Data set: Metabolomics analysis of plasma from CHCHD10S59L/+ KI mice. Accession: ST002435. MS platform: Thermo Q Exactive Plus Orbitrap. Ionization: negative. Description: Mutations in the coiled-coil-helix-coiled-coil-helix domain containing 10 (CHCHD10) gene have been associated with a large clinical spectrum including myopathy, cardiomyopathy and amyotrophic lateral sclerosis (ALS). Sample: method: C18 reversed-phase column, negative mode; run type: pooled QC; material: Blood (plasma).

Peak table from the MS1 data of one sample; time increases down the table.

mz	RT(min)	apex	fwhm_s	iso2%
219.951	8.78	1.6e5	12	-
287.114	8.78	3.0e5	4	-
300.157	8.79	4.0e5	9	-
314.173	8.79	2.9e5	8	-
454.239	8.79	1.8e5	3	-
494.178	8.80	2.9e5	3	-
372.193	8.80	3.1e5	4	-
132.048	8.80	2.2e5	10	-
215.092	8.80	1.8e5	5	-
266.995	8.81	5.2e5	5	-
118.926	8.81	3.5e5	3	-
265.031	8.81	1.6e5	5	-
116.049	8.81	3.8e5	9	-
313.152	8.81	3.3e5	4	-
259.014	8.81	2.8e5	5	-
196.134	8.81	2.3e5	3	-
173.925	8.81	2.0e5	11	-
120.044	8.81	4.2e5	4	-
258.146	8.81	3.9e5	3	-
315.107	8.81	2.2e5	3	-
232.023	8.81	2.0e5	4	-
248.117	8.82	2.0e5	4	-
313.081	8.82	2.5e5	3	-
273.008	8.84	5.9e5	7	-
184.097	8.84	9.2e5	5	-
294.096	8.84	2.8e5	3	-
201.113	8.85	1.1e6	3	-
274.070	8.85	2.8e5	3	-
188.035	8.85	2.6e5	5	-
124.006	8.85	2.0e5	6	-
252.086	8.85	1.6e5	4	-
113.988	8.85	2.4e5	98	-
211.097	8.86	1.9e5	5	-
427.219	8.86	1.6e5	3	-
301.130	8.86	1.6e5	12	-
310.134	8.87	2.5e5	4	-
456.201	8.88	9.2e5	4	6
207.066	8.88	5.2e5	6	-
244.119	8.88	3.6e5	5	-
556.215	8.88	1.9e5	3	-
278.107	8.88	1.6e5	4	-
269.103	8.88	1.6e5	6	-
113.023	8.89	3.0e5	298	-
474.211	8.89	1.7e5	4	-
241.057	8.89	1.6e5	5	-
129.091	8.89	4.6e5	5	-
584.285	8.89	1.8e5	3	-
171.946	8.89	1.7e5	10	-
109.065	8.89	3.2e5	6	-
118.926	8.89	3.1e5	1	-
264.055	8.89	2.7e5	6	-
231.040	8.89	2.0e5	5	-
279.026	8.89	1.8e5	5	-
290.010	8.90	2.7e5	6	-
294.990	8.90	2.5e5	6	-
413.118	8.90	3.3e5	4	-
400.083	8.90	3.0e5	4	-
275.008	8.90	1.9e5	5	-
391.136	8.91	1.0e6	4	-
318.005	8.91	8.6e5	6	-
385.118	8.91	3.0e5	4	-
385.993	8.91	2.4e5	5	-
381.108	8.91	2.3e5	3	-
334.982	8.91	1.7e5	6	-
325.022	8.91	6.4e5	6	-
211.038	8.91	6.0e5	6	-
331.039	8.91	5.2e5	6	-
304.026	8.91	4.2e5	6	-
253.023	8.91	3.0e5	6	-
112.084	8.91	2.7e5	5	-
370.157	8.91	2.5e5	3	-
118.926	8.92	3.7e5	2	-
407.100	8.92	2.4e5	4	-
256.119	8.92	1.5e5	5	-
240.085	8.92	5.3e5	4	-
307.140	8.92	1.8e5	4	-
243.124	8.93	1.8e5	8	-
130.991	8.93	2.2e5	9	-
393.010	8.93	2.1e5	6	-
75.007	8.94	6.8e5	61	-
201.077	8.94	2.1e5	7	-
325.177	8.94	1.9e5	3	-
274.070	8.95	3.2e5	3	-
229.108	8.97	7.6e5	4	-
299.114	8.97	1.9e5	5	-
349.178	8.98	1.6e5	3	-
184.097	8.98	7.7e5	4	-
199.097	8.98	2.7e5	5	-
326.123	8.99	2.3e5	5	-
217.108	8.99	5.9e5	4	-
146.960	8.99	4.4e5	19	-
239.997	9.00	2.4e5	5	-
225.074	9.02	2.6e5	6	-
228.124	9.02	1.9e5	4	-
115.075	9.02	4.0e5	13	-
113.988	9.02	2.2e5	2	-
220.955	9.02	6.3e5	3	-
249.958	9.02	2.8e5	4	-
250.988	9.03	4.0e5	3	-
189.016	9.03	9.4e5	3	-
318.975	9.03	1.7e5	3	-
242.140	9.04	5.5e5	4	-
272.151	9.06	2.1e5	3	-
257.094	9.06	3.5e5	3	-
451.294	9.06	1.7e5	3	-
304.188	9.07	1.6e5	3	-
190.051	9.08	8.0e5	3	-
218.046	9.08	3.9e5	3	-
118.926	9.08	3.2e5	8	-
130.065	9.08	2.0e5	3	-
265.031	9.08	1.6e5	5	-
174.055	9.08	9.7e5	3	-
255.088	9.08	1.6e5	5	-
240.028	9.09	3.6e5	3	-
259.014	9.09	2.6e5	5	-
445.079	9.09	2.4e5	3	-
188.010	9.09	1.9e5	6	-
130.058	9.10	5.5e5	6	-
275.104	9.10	1.6e5	3	-
127.075	9.11	7.5e5	4	-
151.039	9.11	6.2e5	3	-
103.919	9.11	4.9e5	6	-
239.054	9.11	2.1e5	4	-
254.140	9.11	1.6e5	3	-
373.190	9.12	1.6e5	3	-
159.102	9.12	4.3e5	4	-
281.115	9.12	2.5e5	3	-
117.918	9.13	4.6e5	14	-
194.045	9.13	3.1e5	4	-
383.219	9.13	2.9e5	3	-
231.124	9.13	1.9e5	5	-
230.140	9.13	1.7e5	5	-
145.086	9.13	1.7e5	4	-
218.082	9.15	6.5e5	4	-
373.178	9.15	2.0e5	3	-
261.135	9.15	1.6e5	3	-
241.120	9.15	2.3e5	4	-
273.008	9.15	2.0e5	7	-
347.136	9.16	1.0e6	4	-
198.113	9.17	8.5e5	3	-
118.926	9.17	3.1e5	3	-
369.117	9.17	1.8e5	4	-
134.864	9.17	1.6e5	40	-
361.191	9.18	2.1e5	3	33
371.219	9.18	6.5e5	4	-
163.076	9.19	1.7e5	4	-
398.230	9.19	4.2e5	3	-
272.055	9.19	4.1e5	3	-
212.129	9.19	1.9e5	4	-
207.066	9.19	1.6e5	6	-
160.076	9.20	2.1e5	4	-
224.129	9.20	2.2e5	7	-
242.013	9.20	2.2e5	5	-
236.093	9.20	1.1e6	4	-
283.167	9.20	5.7e5	4	-
465.309	9.20	2.6e5	3	-
228.124	9.21	8.2e5	4	-
310.167	9.21	2.5e5	3	-
581.338	9.21	1.7e5	3	-
157.011	9.22	2.9e5	61	-
210.150	9.22	2.0e5	3	-
322.128	9.22	1.9e5	3	-
183.066	9.23	2.3e5	4	-
103.919	9.24	4.8e5	6	-
118.926	9.24	3.1e5	5	-
201.113	9.24	5.4e5	5	-
229.108	9.24	5.3e5	4	-
357.204	9.25	4.3e5	5	-
198.150	9.25	3.5e5	3	-
242.140	9.26	6.8e5	4	-
257.103	9.26	8.8e5	5	-
279.085	9.27	1.8e5	4	-
244.119	9.27	1.7e5	4	-
203.002	9.27	1.9e5	7	-
227.092	9.28	8.0e5	4	-
118.926	9.28	2.9e5	1	-
169.086	9.28	1.6e5	7	-
493.207	9.28	2.4e5	3	28
179.034	9.29	1.6e5	8	-
251.102	9.30	2.9e5	4	-
245.103	9.30	4.5e5	4	-
229.119	9.30	4.0e5	4	-
355.224	9.31	4.4e5	3	-
261.135	9.31	4.3e5	7	-
307.134	9.31	1.9e5	3	-
103.919	9.32	4.6e5	27	-
245.151	9.32	3.1e5	4	-
130.086	9.33	1.8e5	17	-
238.072	9.35	1.0e6	3	-
263.090	9.35	9.2e5	4	-
331.078	9.35	2.1e5	4	-
417.120	9.36	8.8e5	3	4
118.926	9.36	3.3e5	3	-
113.925	9.37	8.6e5	43	-
308.112	9.37	3.5e5	3	-
254.067	9.37	2.1e5	4	-
480.201	9.37	1.7e5	3	-
231.087	9.37	1.6e5	5	-
353.209	9.38	7.6e5	3	-
167.034	9.38	1.8e5	5	-
239.090	9.39	3.1e5	5	-
298.130	9.39	2.5e5	5	-
197.093	9.40	2.4e5	3	-
102.956	9.41	5.1e5	54	-
158.978	9.41	4.6e5	52	-
306.102	9.42	2.8e5	4	-
171.102	9.42	2.5e5	5	-
252.124	9.42	1.6e5	4	-
257.101	9.43	5.5e5	4	-
118.926	9.43	2.9e5	2	-
369.204	9.44	4.6e5	4	-
283.119	9.45	6.8e5	4	-
285.182	9.45	5.0e5	4	-
455.150	9.45	2.2e5	3	-
433.256	9.45	4.8e5	4	-
336.105	9.45	2.5e5	4	-
259.119	9.45	2.3e5	5	-
322.128	9.46	4.5e5	3	-
373.177	9.46	3.4e5	3	-
185.081	9.46	2.9e5	9	-
365.086	9.47	3.2e5	4	-
156.102	9.47	2.7e5	10	-
268.156	9.47	1.9e5	3	-
487.176	9.47	1.8e5	5	-
244.127	9.48	1.9e5	4	-
231.087	9.48	5.0e5	4	-
118.926	9.49	3.4e5	2	-
184.915	9.49	2.2e5	46	-
200.092	9.49	4.4e5	9	-
373.235	9.50	3.2e5	8	-
230.082	9.50	2.1e5	4	-
329.123	9.50	3.8e5	4	-
90.932	9.50	2.1e5	53	-
221.082	9.51	4.3e5	4	-
211.097	9.51	3.1e5	16	-
173.926	9.51	2.2e5	39	-
324.182	9.52	1.8e5	4	-
213.964	9.52	7.8e5	14	11
299.162	9.52	7.8e5	4	-
207.043	9.53	1.8e5	4	-
118.926	9.53	3.5e5	3	-
92.025	9.54	1.7e5	2	-
371.902	9.55	1.6e5	47	-
471.181	9.55	8.1e5	3	6
321.219	9.55	1.6e5	2	-
375.206	9.56	7.4e5	3	35
453.223	9.56	2.7e5	2	-
168.102	9.56	2.6e5	4	-
339.229	9.56	2.2e5	3	-
257.101	9.56	6.1e5	3	-
118.926	9.56	3.4e5	3	-
92.025	9.56	2.7e5	1	-
230.903	9.56	1.8e5	6	-
159.102	9.57	5.4e5	3	-
311.112	9.57	2.8e5	3	-
571.234	9.57	1.0e6	3	5
366.972	9.57	6.6e5	5	-
484.984	9.57	4.0e5	4	-
361.151	9.57	2.8e5	3	-
288.956	9.57	2.1e5	6	-
246.887	9.57	1.7e5	30	-
108.020	9.57	1.7e5	7	-
225.113	9.58	2.7e5	9	-
360.955	9.58	5.8e5	5	-
245.103	9.59	2.0e5	4	-
110.975	9.59	3.5e5	5	-
244.029	9.59	3.0e5	9	-
428.943	9.59	2.6e5	5	-
92.025	9.59	2.5e5	4	-
370.915	9.59	1.9e5	5	-
171.982	9.59	1.6e5	6	-
254.067	9.60	5.1e5	3	-
434.960	9.60	3.1e5	6	-
234.077	9.60	2.3e5	9	-
268.156	9.61	6.2e5	4	-
118.926	9.61	3.3e5	2	-
245.140	9.62	4.5e5	6	-
207.066	9.62	3.8e5	3	-
255.085	9.62	3.3e5	3	-
464.244	9.62	1.7e5	3	-
143.107	9.62	7.5e5	2	-
193.050	9.62	3.7e5	4	-
373.235	9.63	1.0e6	3	-
248.961	9.64	7.3e5	44	-
310.932	9.64	5.1e5	35	-
378.919	9.64	2.9e5	33	-
180.972	9.64	6.2e5	44	-
316.948	9.64	4.3e5	32	-
118.926	9.64	3.5e5	3	-
384.936	9.64	1.7e5	7	-
166.924	9.64	1.6e5	42	-
164.927	9.65	4.5e5	47	-
486.212	9.65	3.3e5	2	-
304.915	9.65	2.5e5	36	-
311.162	9.65	3.2e5	5	-
146.938	9.65	2.1e5	60	-
317.115	9.65	2.0e5	2	-
229.127	9.67	1.8e5	7	-
153.091	9.67	1.7e5	4	-
197.118	9.67	1.7e5	5	-
329.161	9.68	2.1e5	5	-
261.022	9.68	1.6e5	6	-
258.171	9.68	1.6e5	3	-
253.106	9.68	3.4e5	3	-
557.218	9.68	3.1e5	2	-
123.080	9.68	3.0e5	4	-
313.177	9.68	3.0e5	3	-
388.209	9.68	2.2e5	3	-
439.207	9.68	1.8e5	3	-
333.024	9.68	1.6e5	5	-
304.026	9.69	2.8e5	5	-
239.060	9.69	1.9e5	7	-
309.005	9.69	9.5e5	4	-
361.191	9.69	8.9e5	3	31
169.086	9.69	6.3e5	4	-
318.041	9.69	6.1e5	6	-
213.113	9.69	3.8e5	4	-
343.188	9.69	3.5e5	9	-
612.823	9.69	2.4e5	3	-
223.074	9.69	2.2e5	3	-
325.214	9.69	1.9e5	4	-
660.184	9.69	1.6e5	2	-
428.114	9.70	8.6e5	3	-
454.239	9.70	3.4e5	4	-
348.998	9.70	3.0e5	5	-
245.056	9.70	3.0e5	4	-
341.209	9.70	2.6e5	2	-
509.136	9.70	2.2e5	4	-
638.202	9.70	2.1e5	2	-
232.127	9.70	2.0e5	4	-
355.011	9.70	2.0e5	5	-
328.026	9.70	1.9e5	4	-
513.319	9.70	1.8e5	2	-
269.036	9.70	1.7e5	5	-
421.173	9.70	1.7e5	3	-
381.240	9.70	1.6e5	5	-
141.091	9.70	1.6e5	8	-
332.021	9.70	1.0e6	4	-
287.023	9.70	4.8e5	4	-
131.034	9.70	3.8e5	105	-
160.040	9.70	3.4e5	3	-
289.023	9.70	3.1e5	5	-
503.120	9.70	2.4e5	4	-
645.219	9.70	2.4e5	2	-
496.102	9.70	1.7e5	4	-
375.203	9.70	1.6e5	3	-
407.025	9.71	4.3e5	6	-
267.039	9.71	3.8e5	6	-
210.113	9.71	2.9e5	3	-
431.123	9.71	2.1e5	3	-
386.029	9.71	1.8e5	5	-
335.026	9.71	1.6e5	6	-
420.170	9.71	9.7e5	3	-
324.055	9.71	3.8e5	4	-
651.236	9.71	2.9e5	3	-
255.073	9.71	2.7e5	5	-
293.042	9.71	2.6e5	4	-
310.007	9.71	1.6e5	3	-
225.053	9.72	9.1e5	5	-
175.097	9.72	2.6e5	18	-
201.113	9.72	2.2e5	4	-
400.008	9.72	2.2e5	6	-
101.023	9.72	3.5e5	76	-
387.203	9.72	2.6e5	3	-
513.228	9.72	2.3e5	3	-
295.167	9.72	2.0e5	3	-
339.038	9.72	9.9e5	6	-
256.119	9.72	2.0e5	8	-
317.125	9.72	1.7e5	8	-
212.002	9.72	1.6e5	6	-
345.055	9.73	9.4e5	7	-
413.043	9.73	3.6e5	6	-
357.011	9.73	1.6e5	5	-
227.092	9.74	1.7e5	3	-
207.051	9.74	4.1e5	260	-
318.204	9.74	3.0e5	4	-
179.034	9.74	2.0e5	5	-
258.135	9.76	7.3e5	3	-
269.140	9.76	2.2e5	5	-
107.049	9.76	3.3e5	7	-
271.130	9.76	2.6e5	7	-
100.932	9.77	2.5e5	3	-
299.162	9.77	3.3e5	9	-
353.209	9.78	5.3e5	4	-
254.995	9.78	4.5e5	6	-
165.978	9.78	2.5e5	20	-
118.926	9.78	3.9e5	9	-
314.198	9.79	1.8e5	3	-
272.898	9.79	1.6e5	5	-
226.145	9.79	2.9e5	3	-
254.101	9.79	1.9e5	5	-
277.106	9.79	1.7e5	4	-
255.124	9.80	9.3e5	4	-
301.061	9.80	2.7e5	4	-
189.113	9.80	2.4e5	5	-
203.128	9.81	6.8e5	4	-
271.117	9.81	6.3e5	4	-
348.052	9.81	1.7e5	3	-
103.919	9.81	4.3e5	67	-
307.078	9.81	3.6e5	4	-
